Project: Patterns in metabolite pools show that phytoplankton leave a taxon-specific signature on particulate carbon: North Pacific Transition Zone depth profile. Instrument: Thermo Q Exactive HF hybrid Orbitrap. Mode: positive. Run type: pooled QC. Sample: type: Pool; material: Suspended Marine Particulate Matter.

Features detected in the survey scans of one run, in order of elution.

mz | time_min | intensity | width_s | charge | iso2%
286.976 | 11.03 | 8.8e4 | 7 | - | -
214.974 | 11.03 | 8.6e4 | 10 | - | -
256.987 | 11.03 | 7.6e4 | 5 | - | -
269.125 | 11.03 | 6.6e4 | 11 | - | -
142.097 | 11.03 | 5.4e4 | 17 | - | -
161.033 | 11.03 | 5.1e4 | 38 | - | -
288.974 | 11.03 | 5.0e4 | 13 | - | -
217.007 | 11.03 | 4.7e4 | 17 | - | -
124.076 | 11.03 | 4.6e4 | 107 | - | -
143.118 | 11.03 | 4.5e4 | 10 | - | -
133.074 | 11.05 | 1.7e5 | 8 | - | -
138.103 | 11.05 | 1.2e5 | 11 | - | -
114.066 | 11.05 | 1.2e5 | 8 | - | -
131.081 | 11.05 | 1.1e5 | 43 | - | -
134.118 | 11.05 | 8.9e4 | 12 | - | -
158.129 | 11.05 | 8.2e4 | 14 | - | -
244.984 | 11.05 | 7.4e4 | 13 | - | -
157.097 | 11.05 | 7.2e4 | 13 | - | -
154.097 | 11.05 | 5.9e4 | 79 | - | -
180.999 | 11.05 | 4.6e4 | 27 | - | -
216.972 | 11.05 | 4.6e4 | 13 | - | -
235.155 | 11.05 | 4.3e4 | 13 | - | -
202.992 | 11.05 | 4.2e4 | 6 | - | -
107.061 | 11.05 | 3.9e4 | 66 | - | -
169.108 | 11.05 | 3.6e4 | 10 | - | -
152.118 | 11.05 | 3.5e4 | 14 | - | -
144.102 | 11.05 | 3.5e4 | 65 | - | -
215.187 | 11.05 | 3.3e4 | 5 | - | -
71.061 | 11.06 | 1.4e5 | 28 | - | -
201.123 | 11.06 | 9.9e4 | 11 | - | -
165.132 | 11.06 | 9.6e4 | 9 | - | -
121.068 | 11.06 | 8.0e4 | 9 | - | -
170.129 | 11.06 | 6.1e4 | 45 | - | -
544.938 | 11.06 | 5.6e4 | 40 | - | -
104.082 | 11.06 | 3.5e4 | 6 | - | -
166.086 | 11.06 | 3.2e4 | 6 | - | -
155.118 | 11.06 | 2.9e4 | 18 | - | -
127.087 | 11.08 | 1.1e5 | 77 | - | -
155.029 | 11.08 | 1.1e5 | 9 | - | -
86.097 | 11.08 | 9.1e4 | 18 | - | -
339.345 | 11.08 | 8.9e4 | 51 | - | -
220.118 | 11.08 | 7.0e4 | 6 | - | -
414.980 | 11.08 | 4.2e4 | 6 | - | -
280.002 | 11.08 | 3.4e4 | 18 | - | -
203.103 | 11.08 | 3.4e4 | 17 | - | -
354.977 | 11.08 | 3.2e4 | 11 | - | -
126.035 | 11.08 | 3.2e4 | 11 | - | -
159.076 | 11.09 | 1.7e5 | 10 | - | -
151.098 | 11.09 | 8.0e4 | 20 | - | -
117.102 | 11.09 | 6.8e4 | 11 | - | -
350.017 | 11.09 | 5.3e4 | 16 | - | -
60.058 | 11.09 | 5.1e4 | 16 | - | -
127.123 | 11.09 | 4.7e4 | 8 | - | -
120.102 | 11.09 | 4.0e4 | 26 | - | -
127.098 | 11.09 | 3.6e4 | 17 | - | -
184.144 | 11.09 | 3.4e4 | 8 | - | -
127.061 | 11.09 | 3.1e4 | 7 | - | -
279.001 | 11.11 | 6.9e4 | 26 | - | -
168.113 | 11.11 | 5.0e4 | 21 | - | -
274.274 | 11.11 | 3.5e4 | 126 | - | -
130.123 | 11.11 | 3.0e4 | 7 | - | -
95.086 | 11.11 | 3.0e4 | 19 | - | -
396.970 | 11.13 | 1.2e5 | 36 | - | -
132.066 | 11.13 | 8.4e4 | 9 | - | -
542.940 | 11.13 | 8.2e4 | 22 | - | -
189.113 | 11.13 | 5.4e4 | 13 | - | -
60.056 | 11.13 | 5.2e4 | 44 | - | -
280.999 | 11.13 | 4.7e4 | 9 | - | -
647.883 | 11.13 | 4.4e4 | 20 | - | -
710.879 | 11.13 | 3.5e4 | 6 | - | -
164.611 | 11.13 | 3.3e4 | 5 | - | -
193.108 | 11.13 | 3.2e4 | 16 | - | -
110.097 | 11.13 | 3.2e4 | 8 | - | -
173.148 | 11.13 | 3.1e4 | 6 | - | -
731.852 | 11.13 | 3.0e4 | 7 | - | -
129.066 | 11.14 | 1.6e5 | 64 | - | -
140.082 | 11.14 | 1.2e5 | 195 | - | -
187.144 | 11.14 | 1.1e5 | 68 | - | -
439.994 | 11.14 | 8.9e4 | 41 | - | -
130.134 | 11.14 | 8.8e4 | 21 | - | -
501.914 | 11.14 | 7.1e4 | 13 | - | -
321.106 | 11.14 | 7.0e4 | 8 | - | -
147.113 | 11.14 | 5.8e4 | 38 | - | -
454.960 | 11.14 | 5.7e4 | 11 | - | -
180.113 | 11.14 | 5.1e4 | 43 | - | -
184.073 | 11.14 | 4.6e4 | 6 | - | -
153.102 | 11.14 | 4.2e4 | 172 | - | -
227.481 | 11.14 | 4.2e4 | 86 | - | -
198.124 | 11.14 | 3.5e4 | 41 | - | -
503.912 | 11.14 | 3.5e4 | 21 | - | -
233.980 | 11.14 | 3.0e4 | 7 | - | -
206.102 | 11.16 | 9.2e4 | 8 | - | -
190.107 | 11.16 | 9.1e4 | 12 | - | -
309.041 | 11.16 | 6.2e4 | 43 | - | -
181.047 | 11.16 | 4.4e4 | 10 | - | -
191.093 | 11.16 | 3.6e4 | 20 | - | -
135.102 | 11.16 | 3.0e4 | 29 | - | -
110.027 | 11.17 | 5.6e4 | 12 | - | -
194.103 | 11.17 | 5.1e4 | 19 | - | -
100.051 | 11.17 | 3.9e4 | 17 | - | -
176.092 | 11.17 | 3.2e4 | 15 | - | -
120.066 | 11.19 | 7.0e4 | 13 | - | -
135.066 | 11.19 | 5.2e4 | 82 | - | -
543.941 | 11.19 | 4.7e4 | 27 | - | -
96.081 | 11.19 | 3.0e4 | 7 | - | -
243.016 | 11.19 | 2.9e4 | 6 | - | -
500.948 | 11.20 | 4.6e4 | 27 | - | -
64.065 | 11.20 | 3.6e4 | 17 | - | -
195.076 | 11.20 | 3.5e4 | 8 | - | -
102.055 | 11.20 | 3.2e4 | 6 | - | -
214.107 | 11.22 | 4.6e4 | 11 | - | -
649.882 | 11.22 | 3.7e4 | 11 | - | -
241.004 | 11.22 | 3.4e4 | 10 | - | -
173.128 | 11.22 | 3.3e4 | 33 | - | -
140.047 | 11.23 | 7.7e4 | 9 | - | -
352.980 | 11.23 | 7.2e4 | 27 | - | -
105.066 | 11.23 | 5.8e4 | 37 | - | -
127.050 | 11.23 | 5.7e4 | 81 | - | -
284.295 | 11.23 | 3.6e4 | 5 | - | -
138.091 | 11.23 | 3.3e4 | 23 | - | -
194.129 | 11.23 | 3.2e4 | 19 | - | -
239.139 | 11.25 | 1.3e5 | 143 | - | -
194.085 | 11.25 | 1.2e5 | 167 | - | -
195.069 | 11.25 | 8.4e4 | 7 | - | -
204.123 | 11.25 | 7.6e4 | 24 | - | -
210.072 | 11.25 | 6.2e4 | 7 | - | -
499.951 | 11.25 | 3.4e4 | 19 | - | -
189.062 | 11.25 | 3.1e4 | 8 | - | -
142.122 | 11.25 | 3.0e4 | 22 | - | -
171.076 | 11.26 | 1.3e5 | 8 | - | -
184.108 | 11.26 | 6.3e4 | 9 | - | -
180.054 | 11.26 | 4.5e4 | 21 | - | -
91.030 | 11.26 | 4.0e4 | 36 | - | -
163.525 | 11.26 | 3.5e4 | 22 | - | -
150.066 | 11.26 | 3.1e4 | 21 | - | -
109.076 | 11.28 | 1.7e5 | 68 | - | -
241.154 | 11.28 | 7.9e4 | 97 | - | -
158.173 | 11.28 | 5.1e4 | 33 | - | -
98.060 | 11.28 | 3.6e4 | 173 | - | -
153.113 | 11.28 | 3.5e4 | 98 | - | -
167.061 | 11.29 | 4.8e4 | 41 | - | -
150.112 | 11.29 | 4.1e4 | 4 | - | -
162.112 | 11.29 | 4.1e4 | 39 | - | -
169.097 | 11.29 | 3.6e4 | 5 | - | -
99.980 | 11.29 | 3.6e4 | 11 | - | -
175.098 | 11.29 | 3.5e4 | 38 | - | -
177.113 | 11.29 | 3.2e4 | 13 | - | -
115.050 | 11.29 | 3.2e4 | 21 | - | -
119.069 | 11.29 | 3.1e4 | 13 | - | -
370.233 | 11.29 | 3.0e4 | 34 | - | -
175.086 | 11.31 | 3.4e4 | 13 | - | -
152.082 | 11.32 | 9.1e4 | 217 | - | -
458.882 | 11.32 | 4.0e4 | 13 | - | -
159.113 | 11.32 | 3.9e4 | 41 | - | -
502.914 | 11.32 | 2.9e4 | 6 | - | -
117.066 | 11.34 | 1.6e5 | 190 | - | -
133.061 | 11.34 | 1.4e5 | 10 | - | -
143.082 | 11.34 | 1.0e5 | 162 | - | -
164.128 | 11.34 | 8.4e4 | 31 | - | -
228.123 | 11.34 | 4.0e4 | 98 | - | -
246.134 | 11.34 | 3.8e4 | 20 | - | -
129.077 | 11.34 | 3.8e4 | 36 | - | -
106.038 | 11.34 | 3.6e4 | 24 | - | -
133.105 | 11.34 | 3.2e4 | 17 | - | -
108.056 | 11.34 | 2.9e4 | 16 | - | -
279.019 | 11.34 | 2.9e4 | 11 | - | -
275.071 | 11.35 | 1.2e5 | 9 | - | -
214.099 | 11.35 | 1.1e5 | 95 | - | -
168.077 | 11.35 | 5.3e4 | 28 | - | -
155.081 | 11.35 | 5.1e4 | 87 | - | -
172.133 | 11.35 | 4.9e4 | 97 | - | -
181.108 | 11.35 | 4.7e4 | 65 | - | -
102.022 | 11.35 | 4.0e4 | 47 | - | -
353.207 | 11.35 | 3.9e4 | 65 | - | -
187.108 | 11.35 | 3.8e4 | 39 | - | -
179.093 | 11.35 | 3.8e4 | 16 | - | -
116.002 | 11.35 | 3.5e4 | 12 | - | -
223.986 | 11.35 | 3.0e4 | 22 | - | -
243.207 | 11.35 | 2.9e4 | 22 | - | -
210.087 | 11.37 | 5.2e4 | 84 | - | -
276.093 | 11.37 | 4.5e4 | 87 | - | -
138.055 | 11.38 | 1.3e5 | 68 | - | -
153.077 | 11.38 | 6.5e4 | 75 | - | -
202.107 | 11.38 | 6.3e4 | 15 | - | -
192.069 | 11.38 | 5.2e4 | 8 | - | -
170.117 | 11.38 | 4.4e4 | 37 | - | -
232.119 | 11.38 | 3.8e4 | 64 | - | -
126.035 | 11.38 | 3.4e4 | 17 | - | -
137.082 | 11.38 | 3.1e4 | 18 | - | -
146.092 | 11.40 | 1.2e5 | 12 | - | -
136.087 | 11.40 | 9.9e4 | 160 | - | -
313.176 | 11.40 | 5.9e4 | 73 | - | -
456.884 | 11.40 | 5.5e4 | 24 | - | -
178.097 | 11.40 | 3.8e4 | 54 | - | -
203.036 | 11.40 | 3.4e4 | 28 | - | -
169.108 | 11.40 | 3.2e4 | 20 | - | -
333.026 | 11.40 | 2.9e4 | 7 | - | -
140.118 | 11.41 | 4.1e4 | 73 | - | -
130.123 | 11.41 | 3.5e4 | 39 | - | -
223.052 | 11.41 | 3.0e4 | 19 | - | -
128.082 | 11.43 | 1.1e5 | 195 | - | -
225.207 | 11.43 | 8.8e4 | 217 | - | -
257.150 | 11.43 | 6.5e4 | 117 | - | -
234.077 | 11.43 | 5.7e4 | 55 | - | -
139.050 | 11.43 | 4.5e4 | 97 | - | -
85.085 | 11.43 | 4.4e4 | 68 | - | -
88.051 | 11.43 | 4.3e4 | 128 | - | -
383.217 | 11.44 | 1.4e5 | 173 | 1 | -
231.134 | 11.44 | 8.8e4 | 103 | - | -
279.159 | 11.44 | 4.3e4 | 31 | - | -
244.118 | 11.44 | 3.3e4 | 11 | - | -
284.295 | 11.44 | 2.9e4 | 15 | - | -
259.030 | 11.46 | 1.2e5 | 10 | - | -
282.118 | 11.46 | 7.1e4 | 10 | - | -
115.060 | 11.46 | 6.4e4 | 13 | - | -
100.040 | 11.46 | 4.6e4 | 99 | - | -
280.999 | 11.46 | 3.3e4 | 15 | - | -
142.086 | 11.47 | 6.0e4 | 51 | - | -
160.097 | 11.47 | 5.3e4 | 121 | - | -
278.211 | 11.47 | 4.7e4 | 37 | - | -
401.247 | 11.47 | 4.4e4 | 84 | - | -
111.039 | 11.47 | 2.9e4 | 14 | - | -
102.067 | 11.50 | 1.1e5 | 210 | - | -
149.082 | 11.50 | 6.6e4 | 221 | - | -
134.071 | 11.50 | 4.5e4 | 39 | - | -
95.047 | 11.50 | 4.0e4 | 25 | - | -
313.044 | 11.50 | 3.7e4 | 38 | - | -
146.117 | 11.50 | 3.7e4 | 72 | - | -
167.093 | 11.52 | 6.2e4 | 105 | - | -
167.081 | 11.52 | 5.3e4 | 53 | - | -
181.048 | 11.52 | 4.3e4 | 10 | - | -
85.040 | 11.52 | 3.5e4 | 73 | - | -
152.070 | 11.52 | 3.3e4 | 28 | - | -
170.092 | 11.52 | 3.0e4 | 11 | - | -
166.086 | 11.52 | 2.9e4 | 14 | - | -
216.123 | 11.53 | 6.0e4 | 15 | - | -
144.077 | 11.53 | 5.2e4 | 13 | - | -
503.913 | 11.53 | 3.7e4 | 8 | - | -
158.027 | 11.53 | 2.8e4 | 15 | - | -
95.086 | 11.55 | 4.1e4 | 196 | - | -
213.094 | 11.57 | 6.6e4 | 17 | - | -
102.046 | 11.57 | 3.6e4 | 7 | - | -
491.223 | 11.57 | 3.0e4 | 11 | - | -
499.951 | 11.58 | 3.3e4 | 15 | - | -
314.908 | 11.58 | 2.9e4 | 31 | - | -
360.150 | 11.60 | 8.7e4 | 11 | - | -
84.058 | 11.60 | 7.2e4 | 97 | - | -
277.088 | 11.60 | 5.5e4 | 95 | - | -
114.066 | 11.60 | 4.6e4 | 38 | - | -
127.062 | 11.60 | 3.9e4 | 202 | - | -
418.159 | 11.60 | 3.5e4 | 5 | - | -
444.271 | 11.60 | 3.3e4 | 11 | - | -
564.130 | 11.60 | 3.1e4 | 6 | - | -
149.071 | 11.60 | 2.8e4 | 11 | - | -
377.133 | 11.61 | 1.8e5 | 9 | - | -
371.187 | 11.61 | 9.5e4 | 8 | - | -
181.051 | 11.61 | 5.8e4 | 209 | - | -
210.072 | 11.61 | 4.2e4 | 11 | - | -
162.103 | 11.61 | 4.1e4 | 112 | - | -
377.146 | 11.61 | 4.1e4 | 10 | - | -
140.025 | 11.61 | 3.5e4 | 30 | - | -
253.077 | 11.61 | 3.3e4 | 5 | - | -
115.095 | 11.61 | 3.3e4 | 50 | - | -
500.949 | 11.61 | 2.9e4 | 5 | - | -
106.050 | 11.63 | 1.6e5 | 12 | - | -
190.050 | 11.63 | 4.0e4 | 67 | - | -
337.153 | 11.63 | 3.7e4 | 9 | - | -
74.531 | 11.64 | 3.1e4 | 6 | - | -
124.112 | 11.64 | 2.8e4 | 17 | - | -
89.035 | 11.64 | 2.8e4 | 9 | - | -
76.040 | 11.66 | 1.5e5 | 4 | - | -
241.004 | 11.66 | 2.8e4 | 18 | - | -
128.071 | 11.67 | 4.1e4 | 53 | - | -
365.093 | 11.67 | 3.0e4 | 5 | - | -
180.102 | 11.67 | 2.9e4 | 29 | - | -
203.103 | 11.67 | 2.8e4 | 7 | - | -
86.061 | 11.70 | 1.7e5 | 22 | - | -
82.053 | 11.70 | 4.2e4 | 163 | - | -
87.045 | 11.72 | 1.1e5 | 12 | - | -
106.087 | 11.73 | 1.5e5 | 165 | - | -
182.024 | 11.75 | 6.6e4 | 5 | - | -
82.066 | 11.75 | 3.7e4 | 91 | - | -
205.108 | 11.75 | 3.6e4 | 5 | - | -
333.026 | 11.75 | 3.1e4 | 5 | - | -
124.004 | 11.75 | 3.0e4 | 40 | - | -
239.053 | 11.75 | 3.0e4 | 8 | - | -
285.029 | 11.76 | 5.5e4 | 45 | - | -
203.036 | 11.76 | 2.9e4 | 28 | - | -
319.114 | 11.76 | 2.9e4 | 7 | - | -
240.050 | 11.78 | 4.0e4 | 9 | - | -
181.097 | 11.78 | 3.4e4 | 12 | - | -
188.128 | 11.78 | 2.9e4 | 11 | - | -
238.052 | 11.79 | 1.2e5 | 12 | - | -
145.097 | 11.79 | 4.8e4 | 68 | - | -
326.032 | 11.79 | 3.6e4 | 7 | - | -
88.040 | 11.79 | 3.5e4 | 17 | - | -
222.149 | 11.79 | 3.4e4 | 34 | - | -
176.082 | 11.79 | 3.2e4 | 26 | - | -
73.532 | 11.81 | 1.5e5 | 72 | - | -
221.088 | 11.81 | 1.3e5 | 13 | - | -
116.082 | 11.81 | 5.8e4 | 11 | - | -
216.063 | 11.81 | 5.2e4 | 13 | - | -
125.020 | 11.81 | 4.3e4 | 37 | - | -
243.207 | 11.81 | 3.9e4 | 29 | - | -
326.925 | 11.81 | 3.6e4 | 147 | - | -
350.017 | 11.81 | 3.5e4 | 31 | - | -
187.108 | 11.81 | 3.5e4 | 24 | - | -
177.113 | 11.81 | 3.4e4 | 29 | - | -
324.846 | 11.81 | 3.0e4 | 26 | - | -
171.124 | 11.82 | 5.5e4 | 42 | - | -
146.129 | 11.82 | 5.1e4 | 102 | - | -
135.076 | 11.82 | 4.9e4 | 41 | - | -
133.105 | 11.82 | 4.1e4 | 31 | - | -
126.091 | 11.82 | 3.1e4 | 21 | - | -
115.050 | 11.82 | 3.0e4 | 14 | - | -
150.066 | 11.82 | 3.0e4 | 11 | - | -
270.279 | 11.82 | 2.9e4 | 15 | - | -
228.019 | 11.84 | 2.9e4 | 10 | - | -
179.093 | 11.84 | 2.9e4 | 26 | - | -
269.035 | 11.84 | 2.9e4 | 8 | - | -
150.112 | 11.85 | 3.0e4 | 24 | - | -
354.978 | 11.85 | 2.8e4 | 13 | - | -
111.039 | 11.88 | 3.5e4 | 10 | - | -
181.048 | 11.90 | 4.0e4 | 11 | - | -
169.097 | 11.90 | 3.4e4 | 32 | - | -
145.076 | 11.90 | 2.9e4 | 15 | - | -
175.098 | 11.91 | 3.9e4 | 79 | - | -
145.061 | 11.91 | 3.5e4 | 17 | - | -
217.107 | 11.93 | 4.2e4 | 215 | - | -
91.030 | 11.93 | 3.5e4 | 66 | - | -
164.611 | 11.93 | 3.5e4 | 21 | - | -
137.063 | 11.94 | 4.6e4 | 21 | - | -
333.081 | 11.94 | 3.4e4 | 25 | - | -
149.071 | 11.94 | 2.9e4 | 11 | - | -
196.144 | 11.96 | 3.4e4 | 12 | - | -
120.102 | 11.96 | 2.9e4 | 5 | - | -
213.123 | 11.97 | 1.3e5 | 100 | - | -
246.156 | 11.97 | 4.5e4 | 8 | - | -
227.484 | 11.97 | 3.5e4 | 8 | - | -
158.027 | 11.97 | 3.4e4 | 20 | - | -
440.996 | 11.97 | 3.3e4 | 14 | - | -
88.087 | 12.00 | 9.4e4 | 42 | - | -
115.059 | 12.00 | 6.1e4 | 23 | - | -
195.088 | 12.00 | 3.5e4 | 43 | - | -
232.984 | 12.00 | 3.1e4 | 12 | - | -
648.885 | 12.00 | 3.0e4 | 17 | - | -
231.123 | 12.00 | 2.8e4 | 48 | - | -
188.128 | 12.00 | 2.8e4 | 7 | - | -
103.131 | 12.02 | 1.1e5 | 79 | - | -
626.909 | 12.02 | 2.8e4 | 12 | - | -
141.102 | 12.03 | 4.0e4 | 15 | - | -
175.071 | 12.05 | 1.5e5 | 8 | - | -
126.074 | 12.05 | 3.6e4 | 104 | - | -
180.102 | 12.05 | 3.2e4 | 9 | - | -
128.107 | 12.05 | 3.1e4 | 5 | - | -
649.883 | 12.05 | 2.9e4 | 13 | - | -
416.051 | 12.06 | 7.2e4 | 16 | - | -
176.103 | 12.06 | 5.3e4 | 11 | - | -
500.948 | 12.06 | 4.0e4 | 10 | - | -
108.081 | 12.06 | 3.6e4 | 82 | - | -
198.124 | 12.06 | 3.4e4 | 20 | - | -
444.270 | 12.06 | 3.2e4 | 23 | - | -
126.035 | 12.06 | 3.1e4 | 22 | - | -
72.045 | 12.08 | 4.9e4 | 95 | - | -
169.046 | 12.08 | 4.7e4 | 80 | - | -
172.181 | 12.08 | 4.7e4 | 52 | - | -
129.077 | 12.08 | 3.5e4 | 169 | - | -
322.847 | 12.08 | 3.3e4 | 11 | - | -
170.140 | 12.09 | 6.8e4 | 68 | - | -
159.076 | 12.09 | 4.2e4 | 22 | - | -
166.086 | 12.11 | 3.5e4 | 26 | - | -
245.113 | 12.11 | 3.0e4 | 8 | - | -
201.057 | 12.13 | 3.2e4 | 29 | - | -
119.069 | 12.13 | 3.1e4 | 9 | - | -
384.221 | 12.14 | 3.3e4 | 12 | - | -
242.223 | 12.16 | 5.8e4 | 42 | - | -
333.026 | 12.16 | 4.3e4 | 23 | - | -
127.070 | 12.16 | 3.2e4 | 25 | - | -
161.033 | 12.16 | 3.1e4 | 35 | - | -
417.053 | 12.16 | 3.0e4 | 9 | - | -
115.095 | 12.17 | 3.1e4 | 9 | - | -
95.047 | 12.19 | 4.8e4 | 44 | - | -
144.102 | 12.19 | 3.7e4 | 22 | - | -
123.007 | 12.19 | 3.3e4 | 37 | - | -
167.107 | 12.19 | 3.1e4 | 9 | - | -
182.129 | 12.19 | 2.9e4 | 10 | - | -
373.962 | 12.20 | 7.0e4 | 47 | - | -
179.126 | 12.20 | 3.2e4 | 23 | - | -
183.098 | 12.22 | 1.3e5 | 216 | - | -
356.938 | 12.22 | 6.0e4 | 39 | - | -
208.039 | 12.22 | 4.0e4 | 9 | - | -
206.077 | 12.22 | 3.2e4 | 14 | - | -
243.207 | 12.22 | 3.2e4 | 5 | - | -
211.056 | 12.23 | 1.3e5 | 5 | - | -
102.055 | 12.23 | 1.2e5 | 7 | - | -
259.030 | 12.23 | 9.3e4 | 9 | - | -
64.065 | 12.23 | 6.2e4 | 40 | - | -
167.007 | 12.23 | 6.0e4 | 29 | - | -
273.147 | 12.23 | 5.8e4 | 24 | - | -
171.076 | 12.23 | 5.5e4 | 6 | - | -
